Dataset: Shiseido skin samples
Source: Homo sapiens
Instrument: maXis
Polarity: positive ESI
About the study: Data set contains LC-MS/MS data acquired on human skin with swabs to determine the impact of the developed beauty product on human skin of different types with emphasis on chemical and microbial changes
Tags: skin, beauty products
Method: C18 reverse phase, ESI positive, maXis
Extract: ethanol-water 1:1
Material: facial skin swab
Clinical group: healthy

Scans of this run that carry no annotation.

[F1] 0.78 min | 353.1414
151.0259[408]
157.0873[264]
171.0348[234]
191.0605[1422]
191.1027[234]
207.0504[396]
209.0713[1851]
213.9903[240]
219.0529[4812]
219.1261[504]
220.0560[345]
237.0269[267]
237.0632[10000]
238.0660[411]
239.0682[330]
249.0950[219]
263.0810[210]
273.0559[306]
275.9832[291]
289.1259[201]
307.1057[1780]
307.1439[2812]
308.1106[201]
308.1469[204]

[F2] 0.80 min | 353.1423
115.0050[233]
173.0454[825]
189.0462[219]
190.0446[231]
191.0580[1741]
193.0356[210]
207.0533[346]
209.0686[1792]
219.0528[9087]
220.0547[218]
237.0630[10000]
238.0707[865]
238.1235[271]
239.0715[600]
255.0437[354]
307.1416[4761]
307.1857[352]
308.1461[518]
333.0256[288]

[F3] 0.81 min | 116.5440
105.0368[5088]
112.9892[4094]
114.0420[10000]

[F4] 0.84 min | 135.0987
77.0418[366]
77.0664[732]
116.9643[1670]
117.0913[8125]
117.1293[2197]
118.0940[1396]
131.9733[4668]
135.1011[10000]

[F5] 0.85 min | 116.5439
87.0231[1141]
95.0278[6177]
105.0383[9800]
114.0381[6978]
115.0073[10000]

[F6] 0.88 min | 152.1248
105.0353[357]
114.0453[1169]
115.0083[320]
117.0904[4009]
123.1139[257]
125.0527[404]
133.0869[223]
135.1012[10000]
135.9377[254]
136.1005[298]
146.9814[219]
152.1260[1050]

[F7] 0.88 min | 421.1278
115.0016[810]
157.0822[3506]
173.0429[861]
189.0397[1671]
193.0561[3176]
207.0272[709]
211.0618[5635]
212.0686[1050]
217.1021[937]
229.0787[1063]
241.0350[3052]
259.0402[1456]
261.2228[202]
277.1489[582]
287.0362[2089]
288.0464[329]
289.0941[1266]
303.0816[1101]
305.0496[10000]
305.3038[304]
306.0519[861]
307.1278[1190]
313.2078[620]

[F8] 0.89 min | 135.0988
99.0783[721]
113.9652[2139]
114.9642[620]
117.0892[10000]
117.1216[810]
131.9715[2607]

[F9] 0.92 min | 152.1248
78.0623[245]
99.0916[275]
100.0849[247]
105.0370[235]
115.0063[311]
117.0894[2776]
124.0676[427]
134.0551[861]
135.1013[10000]
136.1032[505]
144.0543[258]
152.1255[1106]

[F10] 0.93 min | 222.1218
96.0239[528]
114.0436[588]
116.0402[462]
125.0555[467]
134.0593[1050]
154.0757[10000]
155.0749[532]
156.0701[542]
165.0296[439]
191.0625[275]
203.0776[402]
205.7594[411]
209.0730[626]

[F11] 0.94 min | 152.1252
89.0606[392]
93.0660[213]
95.9904[217]
105.0372[213]
114.0465[479]
115.0052[437]
117.0911[4304]
117.1330[217]
118.0947[424]
125.0496[428]
134.0608[356]
135.0602[251]
135.1003[10000]
135.1463[260]
136.1022[966]
152.1269[1637]

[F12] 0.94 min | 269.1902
100.1280[440]
101.0564[614]
117.0531[497]
117.0903[3267]
135.1003[10000]
135.1362[328]
137.0987[630]
234.9561[276]
248.9436[374]
251.2084[440]
252.9593[906]

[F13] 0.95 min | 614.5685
130.9976[2410]
154.0743[10000]
155.1869[1373]
207.0490[2150]
210.0493[2150]
235.0665[1865]
248.9187[1243]
300.8726[1632]
303.8296[1917]
307.1359[2253]
333.8274[2771]
418.9786[1917]
436.0338[2150]
447.0560[1321]
481.9316[3213]
547.1534[933]
547.5399[5391]
547.7271[596]
548.0538[2098]
548.2130[881]
551.5181[2825]
556.5281[3108]
565.9736[2849]
566.9356[1865]

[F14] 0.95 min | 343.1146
133.0797[2231]
157.0775[1790]
173.0447[1305]
177.0686[1221]
191.0581[3516]
208.1075[2042]
209.0283[1411]
209.0701[3516]
227.0379[10000]
228.0314[2168]
229.0367[1432]
229.1535[505]
239.1314[2463]
245.0398[2568]
283.1972[1810]
307.1441[9199]
325.2096[1663]
327.1921[695]
341.2620[674]

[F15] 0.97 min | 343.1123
112.9880[843]
171.0300[1152]
173.0586[1096]
191.0515[1587]
191.0865[927]
207.0236[1011]
207.0512[1447]
209.0274[2457]
209.0717[2698]
227.0335[5830]
229.0250[871]
245.0375[773]
245.1094[871]
247.0345[773]
266.9389[1573]
307.1398[10000]
308.1407[1349]
308.1792[1096]
310.0155[759]
327.1964[1321]
341.2656[759]

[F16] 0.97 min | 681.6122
96.9928[516]
154.0748[10000]
171.0307[1423]
173.0472[997]
191.0545[854]
193.0555[632]
307.1458[1139]
319.9301[756]
329.0094[471]
330.9707[534]
350.9733[614]
402.8602[507]
434.9581[454]
435.9025[641]
450.9568[641]
455.0162[480]
479.0251[809]
490.8479[623]
532.5233[685]
547.5295[4155]
547.6660[498]
548.0405[1780]
548.5480[614]
556.5270[703]
557.0350[854]
614.5880[1263]
664.8539[445]
677.9835[756]

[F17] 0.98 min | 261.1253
133.0112[3382]
135.1058[4117]
138.0480[3639]
191.0613[3014]
198.0536[662]
219.0552[7646]
237.0672[3860]
242.0742[2279]
243.1327[10000]

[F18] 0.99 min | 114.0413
105.0363[3883]
114.0403[10000]

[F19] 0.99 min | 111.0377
92.9889[3206]
96.0081[4519]
98.5104[10000]
108.5368[3206]

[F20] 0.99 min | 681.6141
154.0740[10000]
154.1300[640]
154.1604[667]
229.9196[967]
236.9545[1333]
307.1164[1177]
307.1432[2837]
320.0942[706]
370.9930[575]
410.9337[797]
441.0854[889]
441.9966[654]
449.7807[1346]
451.8073[850]
457.9109[1046]
477.5070[1006]
500.0734[1059]
546.9553[1177]
547.0313[889]
547.4755[1360]
547.5305[8848]
548.0099[1163]
548.5323[1137]
556.5184[1321]
602.9069[876]
614.5826[980]
615.0667[1726]
659.9835[915]

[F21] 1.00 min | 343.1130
133.0840[1252]
157.0189[1120]
157.0754[1433]
171.0363[1235]
189.0442[775]
191.0586[4958]
209.0670[4465]
210.0901[1136]
227.0348[4365]
227.0767[807]
228.0392[1268]
229.0336[989]
245.0515[1334]
246.0574[840]
247.0934[2257]
267.0212[1104]
267.1173[890]
275.1822[939]
279.2396[1268]
307.1396[9834]
309.1391[1054]
325.1427[330]
326.1693[1071]
326.2064[989]
331.2467[296]
343.1158[10000]

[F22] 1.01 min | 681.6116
140.0667[651]
154.0742[10000]
155.0769[821]
156.0684[1066]
173.0612[584]
191.0513[660]
209.0717[1531]
218.0880[1125]
307.1432[804]
342.8181[719]
404.9719[499]
413.9258[685]
454.9307[609]
488.9823[508]
531.2910[575]
544.3174[541]
547.5314[3291]
548.0373[1946]
549.5203[956]
555.1713[863]
557.5375[1294]
582.8798[643]
593.1456[592]
614.5711[2961]
615.0809[592]
615.5691[821]
623.0704[854]
665.8528[770]

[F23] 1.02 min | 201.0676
87.0298[793]
141.9563[1235]
161.0666[1816]
184.9702[4197]
201.0701[10000]

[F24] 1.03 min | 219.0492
115.0056[3103]
120.0254[985]
125.0540[2177]
131.0029[1019]
133.0181[859]
149.0076[1329]
154.0735[10000]
154.1808[286]
169.0409[515]
171.0271[859]
189.0498[1890]
190.0513[619]
191.0545[2771]
192.0575[779]
195.0459[916]
200.9247[676]
203.0793[1868]
207.0528[1398]
208.0578[790]
209.0686[6680]
217.1030[825]
219.0491[5874]

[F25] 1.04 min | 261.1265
134.0178[820]
157.0776[1022]
209.0722[1804]
219.0445[1031]
220.9960[221]
237.0656[958]
258.0044[184]
259.1710[598]
261.1291[10000]

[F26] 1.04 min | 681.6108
154.0750[4983]
154.1020[2003]
172.0297[1294]
191.0650[1152]
255.2943[674]
307.1386[1400]
309.3645[390]
360.0842[1437]
392.8276[780]
413.9453[1437]
421.3044[1472]
422.2701[1755]
441.0434[319]
453.9396[1454]
466.9343[1205]
487.9714[1365]
495.9495[1595]
547.5276[10000]
548.0336[3511]
548.5405[1046]
549.5153[833]
552.8176[940]
558.0345[1614]
558.9006[1117]
601.8825[1631]
608.3144[2642]
615.0858[355]
615.5814[1702]

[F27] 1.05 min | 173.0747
97.0629[583]
115.0078[547]
125.0508[781]
134.0579[1912]
142.9840[759]
150.0202[722]
154.0728[10000]
154.1155[934]
155.1044[642]
162.0509[649]
168.0261[868]
173.0778[4968]

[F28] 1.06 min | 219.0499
140.0571[717]
154.0750[6040]
162.0566[328]
167.0187[696]
171.0309[1045]
175.1067[846]
179.0255[826]
184.9645[816]
187.1512[259]
191.0582[1642]
192.0630[717]
197.0775[995]
200.0014[557]
207.0564[906]
209.0379[746]
209.0690[10000]
210.0697[995]
217.1120[1064]
219.0514[9116]

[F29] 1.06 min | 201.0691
166.9302[9384]
177.9724[9900]
184.9708[9284]
188.0541[10000]

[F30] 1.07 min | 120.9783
84.9603[8584]
102.0192[1548]
102.9702[4609]
120.9789[10000]

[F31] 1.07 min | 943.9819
200.7906[310]
399.4701[1153]
668.8068[981]
722.5657[1205]
745.2196[844]
924.0562[447]
943.9938[10000]

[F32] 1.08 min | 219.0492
87.0391[872]
133.0221[861]
147.0073[1265]
149.0162[1178]
154.0525[1461]
154.0739[1047]
167.0171[578]
171.0267[861]
174.0524[556]
189.0435[1232]
191.0597[3608]
201.9908[938]
203.0929[851]
205.0575[1134]
207.0515[1647]
209.0779[2235]
209.1996[382]
217.1080[600]
219.0520[10000]

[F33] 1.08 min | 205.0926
132.0789[370]
144.0801[1011]
145.0833[338]
146.0599[2036]
147.0636[320]
148.9894[334]
159.1004[517]
163.9394[416]
170.0582[531]
188.0704[10000]
189.0720[1259]
195.0830[325]
205.0945[2365]

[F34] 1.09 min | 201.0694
115.0058[6543]
134.0149[5387]
141.9289[5836]
151.9306[6285]
155.0820[1347]
164.9661[4104]
176.9875[5066]
177.9772[10000]
181.9811[6989]
184.8441[5770]
184.9666[5129]
194.9926[6348]

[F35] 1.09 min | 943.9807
352.7504[355]
748.7111[565]
818.7617[521]
868.1473[1131]
901.9915[543]
924.2119[310]
943.9863[10000]

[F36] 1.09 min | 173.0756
115.9407[1467]
125.9802[1155]
138.9632[924]
154.0576[1114]
173.0755[10000]

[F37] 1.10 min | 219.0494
115.0043[318]
154.0721[2031]
173.0493[734]
183.1037[881]
191.0576[2386]
200.9521[257]
201.0016[759]
203.0723[661]
209.0672[5850]
219.0509[10000]

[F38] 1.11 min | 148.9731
87.0295[6372]
88.9535[4697]
89.0603[3535]
96.0481[1953]
117.0479[10000]
148.9763[2512]

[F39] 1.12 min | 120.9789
84.9572[10000]
86.9575[975]
102.9699[4570]
104.0078[2279]
120.9778[1038]

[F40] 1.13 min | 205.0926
118.0661[258]
146.0605[1054]
188.0702[10000]
189.0735[786]
205.0949[3069]

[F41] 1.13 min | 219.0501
112.9924[2288]
115.0046[996]
133.0168[2878]
189.0392[3948]
190.0349[2324]
191.0577[4133]
195.0857[1771]
196.0872[2583]
209.0658[10000]
211.0692[3838]
219.0521[5830]

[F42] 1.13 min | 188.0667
118.0640[1462]
126.9932[286]
127.8996[715]
144.0836[1573]
146.0611[3323]
147.0644[1002]
160.0748[859]
162.0054[2417]
170.9652[2146]
181.9489[1081]
183.9638[286]
188.0685[10000]

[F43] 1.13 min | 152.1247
78.9954[792]
117.0906[1633]
124.9961[347]
135.1001[10000]
136.1015[753]

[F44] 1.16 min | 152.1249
85.0675[2018]
89.0578[868]
117.0905[8179]
125.0014[2278]
125.0437[911]
135.1007[10000]
135.1452[2018]
135.9921[239]

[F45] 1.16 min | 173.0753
105.0331[3201]
114.0857[5000]
133.0118[6901]
134.0212[5201]
151.9346[6003]
154.0206[6601]
154.0721[9304]
155.9916[5901]
161.0476[10000]

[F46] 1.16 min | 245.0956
201.1498[185]
207.9825[1569]
209.1235[770]
220.9997[1327]
227.9261[913]
233.7800[371]
243.1217[1070]
245.0984[10000]

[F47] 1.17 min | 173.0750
133.9851[1620]
142.0265[902]
142.9859[816]
150.0098[1125]
154.0764[1273]
156.9614[952]
162.0689[1780]
163.1834[457]
164.9837[1409]
173.0768[10000]

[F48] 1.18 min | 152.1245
116.9747[1572]
117.0892[9688]
118.0955[1748]
135.0619[2201]
135.1016[10000]
136.0711[1395]
146.0280[1257]
152.1246[2279]

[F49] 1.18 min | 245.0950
198.9520[287]
202.1037[756]
209.0199[586]
229.1800[831]
245.0977[10000]

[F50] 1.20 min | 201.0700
113.9624[663]
122.0650[734]
155.9723[1006]
164.9674[1030]
165.9936[1373]
173.0619[793]
183.1370[982]
184.9671[2698]
201.0713[10000]

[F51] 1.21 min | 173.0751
87.0466[3446]
130.0273[1784]
130.0573[2061]
131.0006[3353]
146.0615[2123]
150.0119[2061]
154.0538[1753]
154.0738[10000]
156.9723[2676]
